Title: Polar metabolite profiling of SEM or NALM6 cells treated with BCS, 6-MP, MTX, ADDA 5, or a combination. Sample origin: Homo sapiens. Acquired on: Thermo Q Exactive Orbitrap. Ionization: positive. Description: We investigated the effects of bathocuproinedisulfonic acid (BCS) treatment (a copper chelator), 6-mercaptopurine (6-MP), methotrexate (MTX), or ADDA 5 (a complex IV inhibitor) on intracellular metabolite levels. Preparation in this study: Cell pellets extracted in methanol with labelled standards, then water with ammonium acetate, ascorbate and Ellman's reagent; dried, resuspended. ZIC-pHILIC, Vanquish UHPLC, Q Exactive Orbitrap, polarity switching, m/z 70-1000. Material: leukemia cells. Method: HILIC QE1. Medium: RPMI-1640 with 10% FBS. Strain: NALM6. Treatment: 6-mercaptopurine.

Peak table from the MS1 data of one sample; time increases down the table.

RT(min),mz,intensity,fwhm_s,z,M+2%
3.66,279.158,2.5e5,65,-,-
3.66,166.108,2.3e5,37,-,-
3.66,139.074,2.0e5,19,-,-
3.66,170.044,1.4e5,13,-,-
3.66,91.724,9.0e4,13,-,-
3.68,184.071,8.1e5,16,-,-
3.68,315.118,7.0e5,37,-,-
3.68,154.049,6.0e5,25,-,-
3.68,155.045,5.9e5,46,-,-
3.68,241.154,5.7e5,22,-,-
3.68,334.113,2.8e5,48,-,-
3.68,303.070,2.6e5,21,-,-
3.68,150.112,1.5e5,8,-,-
3.68,180.076,1.2e5,16,-,-
3.68,139.058,9.4e4,10,-,-
3.71,139.050,8.0e5,25,-,-
3.71,237.086,6.4e5,21,-,-
3.71,160.060,1.8e5,14,-,-
3.71,290.122,1.5e5,17,-,-
3.71,173.055,1.4e5,19,-,-
3.74,217.081,5.2e5,17,-,-
3.74,146.081,3.7e5,30,-,-
3.74,258.060,1.4e5,38,-,-
3.74,144.079,1.2e5,19,-,-
3.74,126.074,1.1e5,13,-,-
3.76,86.060,4.3e5,27,-,-
3.76,187.107,1.8e5,62,-,-
3.76,200.164,9.8e4,21,-,-
3.79,199.071,4.0e5,21,-,-
3.79,371.108,1.6e5,29,-,-
3.79,345.129,1.3e5,44,-,-
3.79,796.619,1.3e5,17,-,-
3.79,156.085,1.2e5,22,-,-
3.82,187.071,3.9e5,19,-,-
3.82,229.199,2.0e5,81,-,-
3.82,281.099,1.8e5,16,-,-
3.82,167.045,1.3e5,33,-,-
3.82,252.097,1.2e5,25,-,-
3.82,302.106,1.1e5,16,-,-
3.82,282.132,1.1e5,16,-,-
